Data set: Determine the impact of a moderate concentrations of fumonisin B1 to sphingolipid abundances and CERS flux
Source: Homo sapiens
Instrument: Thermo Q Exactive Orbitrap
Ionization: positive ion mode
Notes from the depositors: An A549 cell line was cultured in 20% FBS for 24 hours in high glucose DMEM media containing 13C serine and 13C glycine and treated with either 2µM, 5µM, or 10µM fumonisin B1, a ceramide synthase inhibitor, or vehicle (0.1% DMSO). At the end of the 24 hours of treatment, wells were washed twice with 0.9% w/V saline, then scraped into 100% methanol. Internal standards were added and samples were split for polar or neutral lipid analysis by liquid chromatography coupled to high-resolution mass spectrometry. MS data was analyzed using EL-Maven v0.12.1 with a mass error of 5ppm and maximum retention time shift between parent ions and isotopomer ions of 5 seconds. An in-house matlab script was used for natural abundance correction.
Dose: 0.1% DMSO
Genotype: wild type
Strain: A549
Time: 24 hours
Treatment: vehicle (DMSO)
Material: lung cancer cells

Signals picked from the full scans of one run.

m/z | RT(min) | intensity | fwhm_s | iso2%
504.309 | 7.62 | 2.6e5 | 5 | 9
530.325 | 7.62 | 1.6e5 | 4 | -
480.309 | 7.63 | 1.4e6 | 6 | 10
502.291 | 7.63 | 2.3e5 | 6 | -
420.332 | 7.64 | 1.1e6 | 5 | 2
473.341 | 7.64 | 5.1e5 | 5 | -
672.527 | 7.64 | 2.4e5 | 5 | -
650.440 | 7.64 | 2.0e5 | 10 | -
269.248 | 7.68 | 6.8e5 | 5 | -
456.405 | 7.68 | 4.0e5 | 7 | -
325.159 | 7.68 | 2.7e5 | 5 | -
439.378 | 7.69 | 1.9e5 | 7 | -
502.317 | 7.70 | 9.8e5 | 5 | 4
485.290 | 7.70 | 3.1e5 | 5 | -
620.383 | 7.71 | 5.6e5 | 5 | 6
602.372 | 7.71 | 3.2e5 | 4 | -
637.409 | 7.71 | 1.8e5 | 4 | -
378.207 | 7.72 | 7.6e5 | 5 | 4
346.217 | 7.72 | 4.7e5 | 5 | -
628.500 | 7.72 | 3.3e5 | 5 | -
642.364 | 7.72 | 2.9e5 | 5 | -
507.273 | 7.72 | 2.9e5 | 4 | -
480.345 | 7.72 | 1.9e5 | 8 | -
383.162 | 7.72 | 1.5e5 | 4 | -
545.362 | 7.73 | 1.3e6 | 6 | 6
567.344 | 7.73 | 3.5e5 | 5 | -
536.363 | 7.74 | 2.0e5 | 4 | -
301.212 | 7.75 | 1.2e6 | 6 | -
510.356 | 7.75 | 4.2e5 | 5 | -
482.361 | 7.75 | 3.7e5 | 5 | -
514.382 | 7.75 | 3.5e5 | 5 | -
557.452 | 7.75 | 2.8e5 | 5 | -
553.343 | 7.75 | 2.5e5 | 5 | -
532.338 | 7.75 | 2.4e5 | 4 | -
504.343 | 7.75 | 2.3e5 | 4 | -
477.392 | 7.77 | 3.0e5 | 5 | -
330.337 | 7.78 | 1.9e5 | 6 | -
530.325 | 7.78 | 1.7e5 | 5 | -
584.474 | 7.79 | 3.7e5 | 5 | -
495.322 | 7.82 | 7.7e5 | 5 | 4
517.304 | 7.82 | 2.0e5 | 6 | -
472.334 | 7.82 | 1.9e5 | 5 | -
438.298 | 7.83 | 6.5e5 | 5 | 7
514.356 | 7.83 | 3.0e5 | 5 | -
549.393 | 7.83 | 1.6e5 | 5 | -
532.367 | 7.84 | 1.3e6 | 5 | 4
554.348 | 7.84 | 3.6e5 | 5 | -
346.217 | 7.85 | 4.9e5 | 5 | -
271.206 | 7.87 | 1.0e6 | 9 | 2
540.448 | 7.87 | 4.4e5 | 5 | 6
351.326 | 7.87 | 2.4e5 | 6 | -
255.232 | 7.88 | 3.8e5 | 6 | -
272.259 | 7.88 | 3.7e5 | 5 | -
554.177 | 7.92 | 4.2e5 | 5 | 23
335.222 | 7.93 | 2.9e5 | 6 | -
305.248 | 7.93 | 1.9e5 | 7 | -
358.278 | 7.94 | 6.9e5 | 5 | 5
285.243 | 7.95 | 2.3e5 | 5 | -
496.422 | 7.96 | 4.8e5 | 6 | -
353.342 | 7.97 | 1.2e6 | 6 | 2
370.368 | 7.98 | 6.5e5 | 5 | 3
313.274 | 8.00 | 3.9e5 | 14 | -
428.374 | 8.01 | 2.1e5 | 7 | -
524.373 | 8.02 | 1.5e6 | 6 | -
637.308 | 8.02 | 1.1e6 | 4 | -
654.335 | 8.02 | 4.4e5 | 4 | -
430.390 | 8.02 | 3.9e5 | 10 | -
546.355 | 8.02 | 3.8e5 | 4 | -
515.389 | 8.02 | 3.7e5 | 7 | -
464.315 | 8.02 | 3.3e5 | 5 | -
730.570 | 8.02 | 2.8e5 | 4 | -
533.420 | 8.02 | 1.6e5 | 5 | -
452.396 | 8.05 | 6.9e5 | 5 | -
435.369 | 8.05 | 2.1e5 | 5 | -
686.543 | 8.08 | 4.5e5 | 6 | 7
421.369 | 8.08 | 2.6e5 | 7 | -
427.390 | 8.12 | 2.2e5 | 5 | -
684.398 | 8.13 | 2.1e5 | 15 | -
642.516 | 8.14 | 5.0e5 | 6 | -
408.369 | 8.16 | 5.7e5 | 5 | -
391.342 | 8.16 | 3.0e5 | 5 | -
486.321 | 8.16 | 2.9e5 | 5 | -
506.361 | 8.16 | 2.7e5 | 5 | -
413.324 | 8.16 | 2.0e5 | 5 | -
562.328 | 8.17 | 8.1e5 | 4 | 6
604.312 | 8.17 | 4.0e5 | 5 | 36
487.280 | 8.18 | 6.7e5 | 5 | -
445.366 | 8.18 | 2.0e5 | 10 | -
631.331 | 8.18 | 1.8e5 | 5 | -
354.337 | 8.18 | 1.7e5 | 5 | -
376.319 | 8.18 | 1.6e5 | 4 | -
920.690 | 8.18 | 1.6e5 | 5 | -
423.384 | 8.19 | 5.6e5 | 8 | -
405.373 | 8.19 | 3.9e5 | 8 | -
440.410 | 8.19 | 3.1e5 | 8 | -
490.460 | 8.22 | 2.5e5 | 6 | -
876.664 | 8.22 | 2.0e5 | 5 | -
397.147 | 8.22 | 1.8e5 | 88 | -
598.490 | 8.23 | 5.6e5 | 5 | 7
482.325 | 8.25 | 1.4e6 | 5 | -
